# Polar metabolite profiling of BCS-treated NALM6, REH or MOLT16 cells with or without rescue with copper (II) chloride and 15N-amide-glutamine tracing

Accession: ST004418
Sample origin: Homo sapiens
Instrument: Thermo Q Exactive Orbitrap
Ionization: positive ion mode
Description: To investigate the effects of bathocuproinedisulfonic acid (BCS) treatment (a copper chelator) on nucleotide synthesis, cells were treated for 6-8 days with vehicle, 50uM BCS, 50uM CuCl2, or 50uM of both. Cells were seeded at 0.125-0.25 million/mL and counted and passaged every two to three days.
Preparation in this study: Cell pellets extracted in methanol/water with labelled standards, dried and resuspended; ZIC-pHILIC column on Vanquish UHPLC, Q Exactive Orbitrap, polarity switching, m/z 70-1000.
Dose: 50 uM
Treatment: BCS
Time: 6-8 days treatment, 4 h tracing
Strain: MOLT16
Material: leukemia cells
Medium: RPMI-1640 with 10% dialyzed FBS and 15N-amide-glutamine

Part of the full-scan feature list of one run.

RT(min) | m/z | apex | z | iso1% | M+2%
12.05 | 263.087 | 4.9e5 | - | - | -
12.05 | 249.071 | 3.2e5 | - | - | -
12.05 | 258.109 | 2.4e5 | - | - | -
12.05 | 245.076 | 2.1e5 | - | - | -
12.07 | 428.082 | 1.3e5 | - | - | -
12.07 | 375.222 | 9.5e4 | - | - | -
12.10 | 475.083 | 4.1e5 | 1 | 21 | -
12.10 | 126.055 | 3.6e5 | - | - | -
12.10 | 190.119 | 1.4e5 | - | - | -
12.10 | 333.056 | 1.3e5 | - | - | -
12.10 | 262.050 | 1.2e5 | - | - | -
12.10 | 284.060 | 9.8e4 | - | - | -
12.10 | 635.105 | 8.7e4 | - | - | -
12.12 | 364.050 | 1.5e5 | - | - | -
12.12 | 738.963 | 8.3e4 | - | - | -
12.15 | 442.072 | 9.8e4 | - | - | -
12.15 | 142.939 | 9.5e4 | - | - | -
12.15 | 330.044 | 9.3e4 | - | - | -
12.17 | 613.123 | 7.3e5 | 1 | 28 | -
12.17 | 444.031 | 3.6e5 | - | - | -
12.17 | 337.076 | 2.2e5 | - | - | -
12.17 | 716.980 | 2.1e5 | 1 | 36 | -
12.17 | 505.095 | 1.5e5 | - | - | -
12.17 | 491.078 | 1.0e5 | - | - | -
12.17 | 97.029 | 9.9e4 | - | - | -
12.17 | 569.953 | 9.9e4 | - | - | -
12.17 | 528.943 | 8.5e4 | - | - | -
12.17 | 97.027 | 8.5e4 | - | - | -
12.20 | 523.973 | 5.2e5 | 1 | 25 | 18
12.20 | 524.956 | 1.2e5 | - | - | -
12.20 | 565.980 | 1.0e5 | - | - | -
12.20 | 264.082 | 8.3e4 | - | - | -
12.22 | 176.103 | 2.5e5 | - | - | -
12.22 | 528.927 | 1.7e5 | - | - | -
12.25 | 320.060 | 6.6e5 | 1 | 13 | -
12.25 | 384.076 | 5.7e5 | 1 | 14 | -
12.25 | 601.126 | 1.8e5 | 1 | 28 | -
12.28 | 406.058 | 2.9e5 | - | - | -
12.28 | 401.102 | 2.2e5 | - | - | -
12.28 | 305.061 | 1.6e5 | - | - | -
12.28 | 389.032 | 1.3e5 | - | - | -
12.28 | 422.034 | 8.7e4 | - | - | -
12.30 | 184.109 | 3.8e5 | - | - | -
12.33 | 245.040 | 1.7e5 | - | - | -
12.33 | 356.081 | 1.3e5 | - | - | -
12.33 | 621.102 | 9.0e4 | - | - | -
12.35 | 337.135 | 3.4e5 | - | - | -
12.38 | 322.992 | 1.0e6 | 1 | 7 | -
12.38 | 341.002 | 4.7e5 | - | - | -
12.38 | 258.109 | 3.7e5 | - | - | -
12.38 | 231.097 | 3.4e5 | - | - | -
12.38 | 249.108 | 3.0e5 | - | - | -
12.38 | 385.048 | 1.5e5 | - | - | -
12.38 | 345.055 | 1.2e5 | - | - | -
12.38 | 384.966 | 1.1e5 | - | - | -
12.40 | 606.085 | 1.6e5 | - | - | -
12.40 | 398.091 | 1.1e5 | - | - | -
12.40 | 384.064 | 8.9e4 | - | - | -
12.43 | 362.082 | 7.6e5 | 1 | 15 | 7
12.43 | 507.055 | 2.8e5 | 1 | 22 | -
12.43 | 474.099 | 1.7e5 | - | - | -
12.43 | 396.076 | 1.1e5 | - | - | -
12.43 | 529.038 | 9.1e4 | - | - | -
12.45 | 461.104 | 4.0e5 | 1 | 19 | -
12.45 | 501.097 | 1.3e5 | 1 | 31 | -
12.48 | 507.110 | 1.2e5 | - | - | -
12.50 | 546.989 | 1.7e5 | - | - | -
12.53 | 505.960 | 9.2e5 | 1 | 46 | 20
12.53 | 251.185 | 1.1e5 | - | - | -
12.53 | 522.989 | 1.0e5 | - | - | -
12.53 | 335.071 | 9.5e4 | - | - | -
12.53 | 353.002 | 8.7e4 | - | - | -
12.55 | 527.942 | 1.4e5 | - | - | -
12.60 | 248.040 | 2.9e5 | - | - | -
12.60 | 351.150 | 2.0e5 | - | - | -
12.60 | 266.050 | 1.8e5 | - | - | -
12.60 | 342.042 | 1.4e5 | - | - | -
12.60 | 249.024 | 1.2e5 | - | - | -
12.60 | 271.006 | 1.1e5 | - | - | -
12.60 | 400.087 | 9.9e4 | - | - | -
12.63 | 633.159 | 5.9e5 | 1 | 24 | -
12.63 | 361.039 | 3.8e5 | - | - | -
12.63 | 378.065 | 2.3e5 | - | - | -
12.63 | 288.082 | 1.6e5 | - | - | -
12.63 | 159.040 | 1.2e5 | - | - | -
12.65 | 344.048 | 9.5e5 | 1 | 21 | -
12.65 | 383.021 | 3.1e5 | 1 | 18 | -
12.65 | 289.066 | 1.5e5 | - | - | -
12.65 | 280.113 | 1.4e5 | - | - | -
12.65 | 350.056 | 1.2e5 | - | - | -
12.65 | 245.077 | 1.1e5 | - | - | -
12.65 | 423.124 | 8.3e4 | - | - | -
12.68 | 189.160 | 6.1e5 | 1 | 9 | -
12.68 | 359.058 | 2.7e5 | - | - | -
12.68 | 493.094 | 2.1e5 | 1 | 26 | -
12.68 | 234.077 | 1.7e5 | - | - | -
12.68 | 403.060 | 1.6e5 | - | - | -
12.68 | 425.043 | 1.0e5 | - | - | -
12.68 | 392.081 | 9.9e4 | - | - | -
12.68 | 515.076 | 8.4e4 | - | - | -
